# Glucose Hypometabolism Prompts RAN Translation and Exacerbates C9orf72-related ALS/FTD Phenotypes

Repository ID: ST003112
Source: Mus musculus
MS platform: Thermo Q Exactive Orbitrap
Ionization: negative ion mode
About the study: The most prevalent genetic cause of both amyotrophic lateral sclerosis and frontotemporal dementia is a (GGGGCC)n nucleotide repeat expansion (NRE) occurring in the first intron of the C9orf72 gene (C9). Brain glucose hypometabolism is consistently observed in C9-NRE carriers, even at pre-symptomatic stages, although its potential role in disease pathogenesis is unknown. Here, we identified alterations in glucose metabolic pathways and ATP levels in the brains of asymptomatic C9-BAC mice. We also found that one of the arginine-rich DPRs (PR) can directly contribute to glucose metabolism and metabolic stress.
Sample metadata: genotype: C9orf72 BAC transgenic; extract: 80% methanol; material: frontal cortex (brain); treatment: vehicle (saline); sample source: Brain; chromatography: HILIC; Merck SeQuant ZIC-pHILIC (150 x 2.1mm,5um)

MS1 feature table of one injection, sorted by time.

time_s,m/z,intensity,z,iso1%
991,125.900,2.9e4,-,-
992,175.061,1.9e4,-,-
993,364.960,3.0e4,-,-
996,136.040,6.8e4,-,-
996,234.976,3.5e4,-,-
996,89.047,2.3e4,-,-
997,119.030,3.0e4,-,-
997,234.921,2.4e4,-,-
999,314.930,2.4e4,-,-
999,128.040,2.4e4,-,-
999,391.908,2.2e4,-,-
1000,125.900,2.6e4,-,-
1001,328.984,2.7e4,-,-
1001,138.031,2.1e4,-,-
1003,114.936,7.1e4,-,-
1003,291.027,2.9e4,-,-
1006,141.021,2.9e4,-,-
1006,169.050,1.9e4,-,-
1007,121.031,3.4e5,-,-
1007,122.025,1.8e5,-,-
1007,120.035,9.7e4,-,-
1007,119.039,3.5e4,-,-
1007,237.004,3.4e4,-,-
1007,119.039,3.3e4,-,-
1008,119.001,2.3e4,-,-
1010,141.023,3.1e4,-,-
1011,263.012,4.5e4,-,-
1011,133.052,2.1e4,-,-
1012,142.996,6.3e4,-,-
1012,213.026,4.0e4,-,-
1012,233.924,3.6e4,-,-
1012,261.017,2.2e4,-,-
1014,310.902,7.0e4,-,-
1015,112.999,2.2e5,-,-
1015,165.019,1.2e5,1,10
1015,239.140,2.9e4,-,-
1015,125.900,2.8e4,-,-
1016,304.067,2.7e4,-,-
1018,119.025,2.5e4,-,-
1019,129.056,1.8e5,-,-
1019,127.004,6.9e4,-,-
1019,116.972,4.2e4,-,-
1020,233.978,4.6e4,-,-
1020,127.001,2.7e4,-,-
1022,119.030,3.0e4,-,-
1023,89.002,2.2e4,-,-
1024,174.962,2.8e4,-,-
1027,350.860,5.3e4,-,-
1029,125.044,3.4e4,-,-
1029,391.021,3.1e4,-,-
1029,141.011,3.0e4,-,-
1029,94.993,2.1e4,-,-
1030,302.051,2.5e5,1,11
1030,342.044,4.1e4,-,-
1030,387.026,3.5e4,-,-
1031,272.883,2.6e5,-,-
1031,195.906,1.4e5,-,-
1031,292.958,6.4e4,-,-
1031,452.938,3.2e4,-,-
1031,334.968,2.3e4,-,-
1033,110.025,1.9e5,-,-
1033,263.035,1.2e5,-,-
1033,125.900,2.9e4,-,-
1033,123.045,1.9e4,-,-
1034,237.124,5.4e4,-,-
1034,229.954,4.0e4,-,-
1034,204.970,3.2e4,-,-
1034,139.051,3.0e4,-,-
1035,123.056,6.5e4,-,-
1035,202.943,4.4e4,-,-
1035,204.938,2.0e4,-,-
1037,273.883,5.6e4,-,-
1037,192.911,5.0e4,-,-
1037,274.880,2.6e4,-,-
1037,117.929,2.6e4,-,-
1038,210.931,8.6e4,-,-
1038,246.981,5.4e4,-,-
1038,237.950,2.5e4,-,-
1038,162.983,2.5e4,-,-
1039,116.928,2.2e5,-,-
1039,170.082,2.2e4,-,-
1041,181.009,8.5e4,-,-
1041,209.934,2.5e4,-,-
1042,434.928,3.0e4,-,-
1042,119.030,2.6e4,-,-
1042,534.887,2.4e4,-,-
1043,172.970,4.2e4,-,-
1043,288.909,2.8e4,-,-
1043,111.028,2.2e4,-,-
1045,292.946,7.9e4,-,-
1045,196.970,2.2e4,-,-
1046,236.953,3.4e4,-,-
1046,254.961,2.2e4,-,-
1048,180.017,4.0e4,-,-
1048,196.903,3.9e4,-,-
1048,470.894,2.2e4,-,-
1049,328.925,9.6e4,-,-
1049,128.030,2.4e4,-,-
1050,313.931,1.3e5,-,-
1050,154.947,1.1e5,-,-
1050,125.900,2.6e4,-,-
1052,235.953,3.3e5,-,-
1052,232.924,2.4e5,-,-
1052,173.957,1.7e5,-,-
1052,214.981,1.2e5,-,-
1052,100.985,5.1e4,-,-
1052,488.905,2.2e4,-,-
1053,250.947,4.6e4,-,-
1053,89.028,2.7e4,-,-
